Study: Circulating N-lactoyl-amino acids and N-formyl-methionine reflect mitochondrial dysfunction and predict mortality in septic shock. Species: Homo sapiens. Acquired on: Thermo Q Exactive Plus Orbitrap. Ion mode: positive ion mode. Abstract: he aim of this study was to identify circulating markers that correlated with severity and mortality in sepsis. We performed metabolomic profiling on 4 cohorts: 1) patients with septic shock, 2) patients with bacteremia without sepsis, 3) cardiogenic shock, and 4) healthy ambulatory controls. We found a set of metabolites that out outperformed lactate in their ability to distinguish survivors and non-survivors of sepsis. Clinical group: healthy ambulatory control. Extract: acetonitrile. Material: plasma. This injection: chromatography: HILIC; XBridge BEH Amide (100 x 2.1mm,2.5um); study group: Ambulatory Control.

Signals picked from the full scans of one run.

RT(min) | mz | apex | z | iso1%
6.53 | 456.999 | 1.6e5 | 1 | 22
6.53 | 286.916 | 1.6e5 | - | -
6.53 | 125.071 | 1.5e5 | - | -
6.53 | 205.118 | 1.5e5 | - | -
6.53 | 108.056 | 1.5e5 | - | -
6.53 | 136.022 | 1.4e5 | - | -
6.53 | 180.894 | 1.4e5 | - | -
6.53 | 448.783 | 1.3e5 | - | -
6.53 | 348.070 | 1.3e5 | - | -
6.53 | 346.844 | 1.2e5 | - | -
6.53 | 285.119 | 1.1e5 | - | -
6.53 | 81.045 | 1.0e5 | - | -
6.53 | 413.035 | 9.9e4 | - | -
6.53 | 97.040 | 9.8e4 | - | -
6.53 | 146.980 | 9.8e4 | - | -
6.53 | 388.855 | 9.1e4 | - | -
6.53 | 478.980 | 8.4e4 | - | -
6.53 | 286.103 | 8.3e4 | - | -
6.53 | 235.021 | 8.1e4 | - | -
6.53 | 86.096 | 8.0e4 | - | -
6.53 | 188.176 | 7.9e4 | - | -
6.53 | 363.224 | 7.8e4 | - | -
6.53 | 115.050 | 6.9e4 | - | -
6.53 | 213.087 | 6.7e4 | - | -
6.53 | 412.816 | 6.4e4 | - | -
6.53 | 123.055 | 6.0e4 | - | -
6.53 | 100.039 | 5.4e4 | - | -
6.53 | 101.035 | 4.5e4 | - | -
6.53 | 220.887 | 4.3e4 | - | -
6.53 | 243.134 | 4.3e4 | - | -
6.53 | 194.102 | 4.1e4 | - | -
6.53 | 103.050 | 4.0e4 | - | -
6.53 | 228.232 | 3.8e4 | - | -
6.53 | 146.081 | 3.7e4 | - | -
6.53 | 173.092 | 3.6e4 | - | -
6.53 | 206.067 | 3.3e4 | - | -
6.53 | 266.106 | 3.1e4 | - | -
6.53 | 225.144 | 3.0e4 | - | -
6.53 | 147.070 | 3.0e4 | - | -
6.53 | 239.106 | 2.8e4 | - | -
6.53 | 142.061 | 2.7e4 | - | -
6.53 | 238.092 | 2.7e4 | - | -
6.55 | 284.870 | 5.5e5 | - | -
6.55 | 382.837 | 4.4e5 | - | -
6.55 | 75.055 | 3.9e5 | - | -
6.55 | 306.852 | 3.9e5 | - | -
6.55 | 114.066 | 3.1e5 | - | -
6.55 | 104.071 | 2.8e5 | - | -
6.55 | 183.965 | 2.7e5 | - | -
6.55 | 404.819 | 2.5e5 | - | -
6.55 | 144.982 | 2.3e5 | - | -
6.55 | 137.983 | 2.1e5 | - | -
6.55 | 100.112 | 1.9e5 | - | -
6.55 | 426.801 | 1.6e5 | - | -
6.55 | 144.934 | 1.5e5 | - | -
6.55 | 156.085 | 1.4e5 | - | -
6.55 | 166.916 | 1.2e5 | - | -
6.55 | 158.913 | 1.0e5 | - | -
6.55 | 231.098 | 6.6e4 | - | -
6.55 | 134.118 | 6.5e4 | - | -
6.55 | 89.035 | 5.3e4 | - | -
6.55 | 214.090 | 5.2e4 | - | -
6.55 | 322.826 | 5.0e4 | - | -
6.55 | 172.097 | 4.3e4 | - | -
6.55 | 250.988 | 4.2e4 | - | -
6.55 | 286.140 | 3.9e4 | - | -
6.55 | 428.847 | 3.8e4 | - | -
6.55 | 620.911 | 3.1e4 | - | -
6.57 | 143.118 | 5.1e5 | - | -
6.57 | 130.159 | 4.9e4 | - | -
6.60 | 310.877 | 1.3e5 | - | -
6.60 | 352.888 | 9.5e4 | - | -
6.60 | 99.067 | 7.3e4 | - | -
6.60 | 392.880 | 4.2e4 | - | -
6.60 | 128.107 | 4.0e4 | - | -
6.62 | 180.088 | 3.5e5 | - | -
6.62 | 247.129 | 7.6e4 | - | -
6.62 | 129.102 | 3.4e4 | - | -
6.66 | 143.082 | 8.2e5 | - | -
6.66 | 78.768 | 4.2e5 | - | -
6.66 | 101.071 | 2.9e5 | - | -
6.66 | 124.037 | 2.2e5 | - | -
6.66 | 205.082 | 1.7e5 | - | -
6.66 | 91.054 | 1.4e5 | - | -
6.68 | 290.378 | 8.8e5 | - | -
6.68 | 295.852 | 8.1e5 | - | -
6.68 | 86.059 | 7.4e5 | - | -
6.68 | 75.947 | 6.0e5 | - | -
6.68 | 146.044 | 4.6e5 | - | -
6.68 | 73.398 | 4.0e5 | - | -
6.68 | 937.207 | 3.3e5 | - | -
6.68 | 134.045 | 2.5e5 | - | -
6.69 | 73.452 | 9.3e5 | - | -
6.69 | 295.858 | 4.7e5 | - | -
6.69 | 293.437 | 4.1e5 | - | -
6.69 | 176.055 | 3.2e5 | - | -
6.69 | 73.524 | 2.9e5 | - | -
6.69 | 74.060 | 2.0e5 | - | -
6.69 | 638.101 | 2.0e5 | - | -
6.69 | 70.065 | 1.8e5 | - | -
6.69 | 101.047 | 1.7e5 | - | -
6.71 | 349.055 | 1.0e6 | - | -
6.71 | 331.547 | 9.7e5 | - | -
6.71 | 86.060 | 9.0e5 | - | -
6.71 | 339.035 | 7.5e5 | - | -
6.71 | 390.082 | 6.7e5 | - | -
6.71 | 175.031 | 6.1e5 | - | -
6.71 | 627.127 | 5.6e5 | - | -
6.71 | 328.081 | 5.5e5 | - | -
6.71 | 77.800 | 5.1e5 | - | -
6.71 | 83.060 | 4.9e5 | - | -
6.71 | 82.759 | 4.3e5 | - | -
6.71 | 826.602 | 4.1e5 | - | -
6.71 | 376.064 | 3.8e5 | - | -
6.71 | 330.844 | 3.5e5 | - | -
6.71 | 77.799 | 2.7e5 | - | -
6.71 | 140.002 | 2.2e5 | - | -
6.71 | 75.946 | 1.9e5 | - | -
6.71 | 88.038 | 1.7e5 | - | -
6.71 | 85.076 | 1.6e5 | - | -
6.71 | 99.092 | 1.2e5 | - | -
6.73 | 507.055 | 7.2e5 | - | -
6.73 | 683.064 | 7.1e5 | - | -
6.73 | 181.028 | 2.0e5 | - | -
6.73 | 125.986 | 1.9e5 | - | -
6.75 | 217.082 | 2.9e5 | - | -
6.75 | 369.001 | 2.7e5 | - | -
6.75 | 158.092 | 9.5e4 | - | -
6.77 | 315.105 | 6.3e5 | - | -
6.77 | 104.992 | 5.9e5 | - | -
6.77 | 315.115 | 2.2e5 | - | -
6.77 | 372.101 | 1.9e5 | - | -
6.77 | 203.139 | 1.8e5 | - | -
6.77 | 317.065 | 1.7e5 | - | -
6.77 | 975.153 | 1.5e5 | - | -
6.79 | 315.095 | 8.9e5 | - | -
6.79 | 315.055 | 7.3e5 | - | -
6.79 | 393.057 | 4.6e5 | - | -
6.79 | 75.055 | 2.6e5 | - | -
6.79 | 315.144 | 1.8e5 | - | -
6.79 | 419.177 | 1.4e5 | - | -
6.81 | 337.062 | 1.0e6 | 1 | 13
6.81 | 84.044 | 4.9e5 | - | -
6.81 | 629.153 | 3.3e5 | 1 | 22
6.81 | 314.894 | 3.1e5 | - | -
6.81 | 315.045 | 2.4e5 | - | -
6.81 | 124.087 | 2.3e5 | - | -
6.81 | 407.214 | 1.5e5 | - | -
6.81 | 160.133 | 1.1e5 | - | -
6.81 | 203.103 | 1.1e5 | - | -
6.81 | 229.118 | 1.1e5 | - | -
6.81 | 72.081 | 9.8e4 | - | -
6.81 | 959.188 | 8.7e4 | - | -
6.81 | 133.061 | 8.3e4 | - | -
6.81 | 408.180 | 8.0e4 | - | -
6.81 | 981.171 | 6.9e4 | - | -
6.81 | 352.015 | 6.3e4 | - | -
6.81 | 182.081 | 6.1e4 | - | -
6.81 | 173.092 | 5.5e4 | - | -
6.81 | 79.019 | 5.4e4 | - | -
6.81 | 318.130 | 4.9e4 | - | -
6.83 | 315.121 | 1.8e5 | - | -
6.83 | 159.113 | 1.1e5 | - | -
6.83 | 363.224 | 7.1e4 | - | -
6.83 | 310.132 | 5.9e4 | - | -
6.85 | 85.040 | 1.9e5 | - | -
6.85 | 344.014 | 1.4e5 | - | -
6.85 | 355.113 | 1.2e5 | - | -
6.85 | 651.134 | 1.1e5 | - | -
6.85 | 315.012 | 1.0e5 | - | -
6.85 | 277.103 | 8.1e4 | - | -
6.85 | 668.102 | 6.8e4 | - | -
6.85 | 429.022 | 6.1e4 | - | -
6.85 | 206.067 | 4.1e4 | - | -
6.87 | 129.066 | 8.0e5 | - | -
6.87 | 128.954 | 6.6e5 | - | -
6.87 | 351.013 | 3.6e5 | - | -
6.87 | 451.167 | 3.5e5 | - | -
6.87 | 104.071 | 2.5e5 | - | -
6.87 | 162.113 | 2.2e5 | - | -
6.87 | 127.050 | 1.5e5 | - | -
6.87 | 689.082 | 1.4e5 | 1 | 31
6.87 | 370.999 | 1.3e5 | - | -
6.87 | 88.039 | 1.1e5 | - | -
6.87 | 403.084 | 1.1e5 | - | -
6.87 | 276.119 | 9.7e4 | - | -
6.87 | 705.047 | 9.6e4 | - | -
6.87 | 132.102 | 9.6e4 | - | -
6.87 | 188.176 | 8.1e4 | - | -
6.87 | 81.045 | 8.0e4 | - | -
6.87 | 237.097 | 7.6e4 | - | -
6.87 | 263.124 | 7.0e4 | - | -
6.87 | 154.061 | 6.7e4 | - | -
6.87 | 364.142 | 6.0e4 | - | -
6.87 | 409.104 | 6.0e4 | - | -
6.87 | 677.053 | 5.6e4 | - | -
6.87 | 204.098 | 5.4e4 | - | -
6.87 | 87.046 | 5.2e4 | - | -
6.87 | 360.047 | 4.6e4 | - | -
6.87 | 178.123 | 4.5e4 | - | -
